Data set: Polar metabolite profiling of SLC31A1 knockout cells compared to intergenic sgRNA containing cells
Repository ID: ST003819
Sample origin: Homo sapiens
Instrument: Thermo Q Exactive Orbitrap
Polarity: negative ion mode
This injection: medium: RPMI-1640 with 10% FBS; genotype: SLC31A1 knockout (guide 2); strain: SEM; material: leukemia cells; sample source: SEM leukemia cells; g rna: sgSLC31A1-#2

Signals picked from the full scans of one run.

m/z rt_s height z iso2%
295.138 103 9.2e5 - -
94.226 103 8.8e5 - -
290.990 103 8.5e5 - -
363.978 103 8.3e5 - -
799.257 103 4.9e5 1 -
214.000 103 4.4e5 - -
218.986 103 4.3e5 - -
154.984 103 3.5e5 - -
153.988 103 3.4e5 - -
373.991 103 3.3e5 - -
303.016 103 3.3e5 - -
806.560 103 3.2e5 - -
297.243 103 2.9e5 - -
325.148 103 2.8e5 - -
138.986 103 2.7e5 - -
324.173 103 2.7e5 - -
269.212 103 2.2e5 - -
81.688 103 2.1e5 - -
271.228 103 2.1e5 - -
420.033 105 1.5e6 - -
151.981 105 9.2e5 - -
227.202 105 8.7e5 - -
94.753 105 8.1e5 - -
105.751 105 7.0e5 - -
334.001 105 6.9e5 - -
379.207 105 6.8e5 - -
423.233 105 5.9e5 - -
110.991 105 5.5e5 - -
327.164 105 4.7e5 - -
225.010 105 4.5e5 - -
289.024 105 4.4e5 - -
482.255 105 4.3e5 - -
205.160 105 4.1e5 - -
233.155 105 4.0e5 - -
486.940 105 3.9e5 - -
230.994 105 3.7e5 - -
81.689 105 3.5e5 - -
616.473 105 3.5e5 - -
120.999 105 3.4e5 - -
80.131 105 3.3e5 - -
94.336 105 3.1e5 - -
506.977 105 3.1e5 - -
341.180 105 3.0e5 - -
388.061 105 2.9e5 - -
241.217 105 2.8e5 - -
94.335 105 2.6e5 - -
253.217 105 2.1e5 - -
201.992 105 2.0e5 - -
80.131 105 1.7e5 - -
391.024 106 1.1e6 - -
94.113 106 8.3e5 - -
337.012 106 7.0e5 - -
382.998 106 6.7e5 - -
108.003 106 5.5e5 - -
341.061 106 5.4e5 - -
316.011 106 5.2e5 - -
182.028 106 5.1e5 - -
426.987 106 4.6e5 - -
279.233 106 3.7e5 - -
321.002 106 3.6e5 - -
124.994 106 3.6e5 - -
94.995 106 3.2e5 - -
277.975 106 2.7e5 - -
123.999 107 1.4e6 - -
815.032 107 9.9e5 - -
185.969 107 9.6e5 - -
832.988 107 9.5e5 - -
378.974 107 9.0e5 - -
305.019 107 8.2e5 - -
135.986 107 6.2e5 - -
150.014 107 5.0e5 - -
528.272 107 3.8e5 - -
227.997 107 3.6e5 - -
164.018 107 3.4e5 - -
378.803 107 3.3e5 - -
181.016 107 3.1e5 - -
239.129 107 2.5e5 - -
307.970 107 2.4e5 - -
235.170 107 2.3e5 - -
334.995 107 2.3e5 - -
212.002 108 1.4e6 - -
274.003 108 1.4e6 - -
244.009 108 1.3e6 - -
248.080 108 8.1e5 2 -
179.017 108 7.6e5 - -
153.992 108 7.6e5 - -
318.998 108 7.5e5 - -
226.009 108 6.9e5 - -
339.254 108 6.7e5 - -
522.921 108 4.5e5 - -
288.016 108 3.7e5 - -
416.947 108 3.4e5 - -
156.996 108 3.2e5 - -
168.989 108 3.0e5 - -
850.615 108 2.5e5 - -
184.961 108 1.8e5 - -
393.022 109 1.3e6 - -
309.171 109 8.7e5 - -
199.170 109 8.6e5 - -
154.996 109 7.1e5 - -
485.992 109 5.3e5 - -
308.990 109 4.7e5 - -
402.021 109 3.4e5 - -
746.516 109 1.8e5 - -
123.009 109 1.7e5 - -
210.041 110 8.0e5 - -
313.182 110 4.5e5 - -
332.975 110 4.1e5 - -
335.223 110 3.0e5 - -
275.013 110 2.8e5 - -
747.521 110 2.7e5 - -
299.202 111 1.1e6 1 -
269.139 111 7.4e5 - -
764.569 111 5.3e5 - -
185.155 111 4.4e5 - -
556.327 111 1.6e5 - -
87.045 111 1.4e5 - -
639.901 113 1.0e6 - -
682.016 113 2.9e5 - -
583.931 113 2.6e5 - -
354.102 113 1.5e5 - -
456.974 114 1.3e6 1 47
349.978 114 9.0e5 - -
258.008 114 6.9e5 - -
503.972 114 6.1e5 1 57
301.217 114 4.2e5 - -
251.165 114 1.9e5 - -
655.307 114 1.5e5 - -
87.009 114 1.3e5 - -
314.184 114 1.3e5 - -
505.186 114 9.7e4 - -
551.956 115 6.7e5 1 -
371.114 115 1.6e5 - -
874.622 115 1.5e5 - -
169.123 115 1.4e5 - -
334.971 115 1.4e5 - -
355.119 115 1.3e5 - -
135.945 115 1.3e5 - -
641.898 115 9.7e4 - -
165.041 116 8.5e5 - -
515.991 116 3.3e5 1 -
317.212 116 3.1e5 - -
376.973 116 3.0e5 - -
640.904 116 2.9e5 - -
197.049 116 2.6e5 - -
499.100 116 2.4e5 - -
579.936 116 2.3e5 - -
162.982 116 1.7e5 - -
201.113 116 1.7e5 - -
305.975 116 1.7e5 - -
395.020 116 1.7e5 - -
273.478 116 1.5e5 - -
209.155 116 1.4e5 - -
347.187 116 1.3e5 - -
386.934 116 1.2e5 - -
149.009 116 1.2e5 - -
351.989 116 1.1e5 - -
334.980 116 1.0e5 - -
199.134 116 9.7e4 - -
553.206 116 9.2e4 - -
332.984 117 3.4e5 - -
498.289 117 3.2e5 1 -
262.064 117 2.2e5 - -
253.181 117 1.8e5 - -
181.054 117 1.2e5 - -
327.218 117 1.2e5 - -
477.080 117 1.0e5 - -
315.197 118 9.1e5 1 -
354.962 118 9.0e5 1 38
778.970 118 1.9e5 1 55
349.203 118 1.6e5 - -
221.082 118 1.2e5 - -
397.018 118 1.2e5 - -
155.108 118 1.0e5 - -
797.137 118 9.8e4 - -
446.897 118 9.8e4 - -
746.564 118 9.4e4 - -
226.181 118 8.9e4 - -
163.025 118 8.4e4 - -
153.092 118 8.4e4 - -
373.130 119 1.3e6 1 -
757.101 119 4.2e5 1 -
303.948 119 2.8e5 - -
329.140 119 1.7e5 - -
571.220 119 1.6e5 - -
301.011 119 1.5e5 - -
126.012 119 1.4e5 - -
177.092 119 1.2e5 - -
154.003 119 1.2e5 - -
168.022 119 1.0e5 - -
74.007 119 1.0e5 - -
591.944 121 1.1e6 1 15
279.044 121 7.9e5 1 -
575.949 121 6.3e5 1 -
329.233 121 2.6e5 - -
229.959 121 2.1e5 - -
167.038 121 1.9e5 - -
362.957 121 1.3e5 - -
238.128 121 1.2e5 - -
184.979 121 1.1e5 - -
